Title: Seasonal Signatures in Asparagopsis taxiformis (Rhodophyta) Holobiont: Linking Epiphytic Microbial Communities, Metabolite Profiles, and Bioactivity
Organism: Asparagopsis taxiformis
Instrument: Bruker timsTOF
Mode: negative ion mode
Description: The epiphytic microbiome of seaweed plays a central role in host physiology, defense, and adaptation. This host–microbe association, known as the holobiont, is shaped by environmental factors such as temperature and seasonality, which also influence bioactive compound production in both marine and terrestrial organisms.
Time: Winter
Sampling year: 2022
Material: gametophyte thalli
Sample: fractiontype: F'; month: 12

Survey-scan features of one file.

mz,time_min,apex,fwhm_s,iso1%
121.030,1.53,3.3e3,47,-
230.831,1.53,1.6e3,8,-
160.843,1.53,1.2e3,17,-
146.025,1.56,1.8e3,52,-
442.677,1.60,2.4e3,53,-
524.602,1.65,2.8e3,50,-
156.943,1.65,1.8e3,143,-
526.600,1.67,4.9e3,48,-
338.752,1.70,3.3e3,46,-
322.863,1.73,1.9e3,87,-
255.233,1.75,1.5e3,21,-
450.671,1.79,2.3e3,48,-
296.760,1.82,1.9e3,61,-
365.771,1.82,1.2e3,16,-
450.687,1.84,1.6e3,10,-
334.756,1.84,1.3e3,29,-
336.754,1.85,3.5e3,47,-
530.596,1.85,2.8e3,52,-
340.750,1.85,1.2e3,17,-
228.813,1.91,1.4e3,42,-
234.976,1.91,1.2e3,14,-
298.840,1.94,1.5e3,13,-
306.679,1.96,1.3e3,4,-
450.686,2.09,1.6e3,34,-
466.700,2.11,1.3e3,6,-
173.014,2.11,1.1e3,9,-
252.752,2.16,1.3e3,12,-
222.915,2.25,3.4e3,159,-
148.925,2.25,1.2e3,10,-
466.701,2.35,1.1e3,9,-
290.767,2.45,1.3e3,18,-
120.910,2.47,1.3e3,12,-
252.752,2.54,1.2e3,9,-
322.862,2.56,1.3e3,7,-
118.911,2.63,1.4e3,7,-
406.760,2.68,1.3e3,12,-
286.740,2.73,1.2e3,8,-
256.891,2.75,1.3e3,13,-
306.679,2.80,1.4e3,61,-
118.912,2.80,1.3e3,23,-
304.681,2.85,1.9e3,165,-
218.007,2.87,1.1e3,14,-
302.683,2.90,1.6e3,57,-
120.910,2.99,1.2e3,8,-
122.968,3.12,1.1e3,9,-
346.779,3.14,1.2e3,7,-
526.600,3.21,1.4e3,63,-
344.781,3.21,1.1e3,8,-
302.683,3.23,1.4e3,13,-
255.233,3.24,1.6e3,54,-
328.880,3.35,2.3e3,99,-
394.852,3.45,1.4e3,21,-
306.679,3.47,1.5e3,5,-
468.780,3.52,1.2e3,12,-
246.927,3.60,3.8e3,34,-
248.815,3.64,1.6e3,35,-
204.914,3.72,1.5e3,9,-
525.616,3.79,1.6e3,19,-
376.686,3.83,1.1e3,5,-
527.614,3.84,1.6e3,22,-
547.622,3.86,3.4e3,33,-
228.932,3.88,1.7e3,77,-
272.823,3.90,4.4e3,24,-
276.818,3.93,4.9e3,22,-
541.628,3.93,3.6e3,37,-
206.950,3.93,1.8e3,84,-
466.781,3.93,1.6e3,47,-
162.901,4.03,1.6e3,39,-
416.749,4.05,1.3e3,8,-
174.993,4.07,1.6e3,38,-
372.690,4.16,1.7e3,39,-
480.679,4.16,1.7e3,29,-
419.682,4.17,1.6e3,35,-
276.810,4.19,5.4e3,18,-
278.807,4.19,3.8e3,22,-
374.689,4.21,2.6e3,38,-
376.686,4.21,2.0e3,30,-
450.786,4.23,2.7e3,35,-
886.349,4.23,1.3e3,14,-
421.680,4.23,1.1e3,13,-
414.751,4.26,2.1e3,58,-
392.691,4.26,1.4e3,19,-
396.741,4.26,1.4e3,20,-
420.188,4.28,2.8e3,7,-
452.784,4.28,2.5e3,36,-
498.771,4.28,2.1e3,20,-
520.588,4.28,1.3e3,15,-
884.352,4.29,1.5e3,23,-
448.789,4.29,1.4e3,10,-
276.801,4.31,4.9e3,26,-
274.820,4.31,1.7e3,15,-
164.899,4.31,1.6e3,39,-
412.753,4.31,1.3e3,13,-
522.585,4.33,2.1e3,23,-
416.749,4.33,1.4e3,10,-
548.590,4.33,1.3e3,21,-
546.591,4.35,1.7e3,21,-
934.336,4.35,1.4e3,11,-
930.341,4.35,1.4e3,14,-
526.667,4.37,4.3e3,32,-
